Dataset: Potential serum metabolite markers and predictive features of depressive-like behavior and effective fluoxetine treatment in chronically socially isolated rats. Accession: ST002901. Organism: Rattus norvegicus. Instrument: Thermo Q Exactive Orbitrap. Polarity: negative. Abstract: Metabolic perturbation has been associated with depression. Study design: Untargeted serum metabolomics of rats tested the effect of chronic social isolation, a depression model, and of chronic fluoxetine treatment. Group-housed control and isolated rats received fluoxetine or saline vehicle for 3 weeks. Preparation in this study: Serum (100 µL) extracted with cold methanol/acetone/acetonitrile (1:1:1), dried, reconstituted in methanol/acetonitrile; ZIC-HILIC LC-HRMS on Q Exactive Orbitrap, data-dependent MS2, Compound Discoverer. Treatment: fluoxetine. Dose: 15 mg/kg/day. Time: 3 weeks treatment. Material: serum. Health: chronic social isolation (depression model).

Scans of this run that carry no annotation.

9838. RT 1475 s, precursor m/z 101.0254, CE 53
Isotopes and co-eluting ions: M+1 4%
101.0258	100
86.2904	98
66.4232	96
54.0793	73
51.6627	72

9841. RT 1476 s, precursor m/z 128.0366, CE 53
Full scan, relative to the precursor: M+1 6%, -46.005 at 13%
128.0369	100
99.0475	79
91.9723	70
52.9323	55

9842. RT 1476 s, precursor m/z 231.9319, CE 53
169.6922	100
174.9840	88
205.7839	85
61.9729	85
170.2986	82
95.2985	79

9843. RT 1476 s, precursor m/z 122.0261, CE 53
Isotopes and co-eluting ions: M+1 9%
94.0306	100
61.9882	96
122.0260	63
66.0348	61

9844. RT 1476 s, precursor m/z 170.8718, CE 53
126.8823	100
66.1918	61
84.5834	60
66.2993	55
75.1812	53

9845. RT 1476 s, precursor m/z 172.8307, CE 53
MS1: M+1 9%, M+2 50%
154.9486	100
106.3195	100
151.0842	93
70.6296	92
123.7722	91
59.4148	88
64.3493	83
55.9935	81
50.8273	70

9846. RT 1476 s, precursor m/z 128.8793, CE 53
84.9435	100
122.4398	48
99.7321	40
52.8642	39

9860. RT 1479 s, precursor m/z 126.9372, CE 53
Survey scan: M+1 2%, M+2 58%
82.9464	100
69.5458	15
73.6915	13
84.0893	13
75.0493	12
70.1087	12
62.6194	12
69.6621	12

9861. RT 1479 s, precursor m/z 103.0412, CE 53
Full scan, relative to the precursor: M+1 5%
103.0410	100
59.0138	97
73.0296	96
57.0343	63
100.8687	34
86.0521	33

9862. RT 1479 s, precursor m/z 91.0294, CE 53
91.0296	100
87.9893	28
65.0257	24
62.9561	21
52.0227	20

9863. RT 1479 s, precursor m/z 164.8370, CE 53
164.8372	100
66.0720	98
98.4774	90
76.8414	89
109.3965	89
58.3977	88
76.4186	88

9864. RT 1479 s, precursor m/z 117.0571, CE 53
99.9268	100
73.0298	65
78.9997	63
59.0137	54
81.9162	51

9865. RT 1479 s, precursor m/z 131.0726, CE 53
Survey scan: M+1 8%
85.0667	100
84.9646	47
131.0723	46
80.9268	40

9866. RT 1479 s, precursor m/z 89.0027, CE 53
71.0140	100
87.0093	65

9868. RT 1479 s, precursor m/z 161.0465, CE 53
81.1013	100
108.4626	100
72.3906	96
73.5500	90
52.4004	85

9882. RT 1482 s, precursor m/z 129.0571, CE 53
84.9438	100
50.4773	70
57.7519	56
51.8370	55

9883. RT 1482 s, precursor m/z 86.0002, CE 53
86.0001	100
73.0304	33
51.5425	30

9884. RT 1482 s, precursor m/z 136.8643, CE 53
93.0354	100
136.8642	79
66.3053	18
104.4766	18
106.8500	15
108.5737	15
88.6197	15

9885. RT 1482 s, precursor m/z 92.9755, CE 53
59.1082	100
78.0524	94
61.1104	91

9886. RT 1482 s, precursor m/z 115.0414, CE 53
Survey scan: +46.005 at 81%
51.7066	100
58.3837	96
56.6001	91

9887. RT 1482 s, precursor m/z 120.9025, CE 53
65.8678	100
75.0079	97

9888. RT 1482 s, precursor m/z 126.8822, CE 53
82.9467	100
94.5499	31
52.6122	27
70.6271	25
67.6164	24
59.5259	22
56.6274	21
53.2703	20
59.7096	19

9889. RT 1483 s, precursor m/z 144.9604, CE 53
78.5268	100
123.1472	95
61.2449	89
73.8709	83
88.0205	79
88.4450	77
50.6819	73
50.5197	73
52.2429	72
51.8499	70
55.6603	62

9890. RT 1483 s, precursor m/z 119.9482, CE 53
61.9883	100
96.8942	21
54.9968	19
62.9928	19

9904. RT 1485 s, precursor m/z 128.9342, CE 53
84.9433	100
121.3463	76
68.7861	71
62.8608	68
66.7430	66

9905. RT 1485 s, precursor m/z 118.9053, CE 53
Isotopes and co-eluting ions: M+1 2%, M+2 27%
94.4700	100
65.7421	98
113.1360	95
80.1718	94
72.8155	92
90.9191	91
80.1806	85
116.2253	85
56.5290	81
55.4970	80

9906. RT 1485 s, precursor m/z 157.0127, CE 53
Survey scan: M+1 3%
89.0250	100
118.9192	15
51.0822	15
97.0931	15
100.9660	13
59.9872	11

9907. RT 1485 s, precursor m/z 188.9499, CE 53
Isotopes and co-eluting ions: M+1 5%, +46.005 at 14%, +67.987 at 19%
144.9607	100
135.4663	23
58.2069	20

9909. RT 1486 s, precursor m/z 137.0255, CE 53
93.0355	100
65.0397	24
84.0643	24

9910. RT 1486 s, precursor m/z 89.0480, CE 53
71.0140	100
87.0093	67
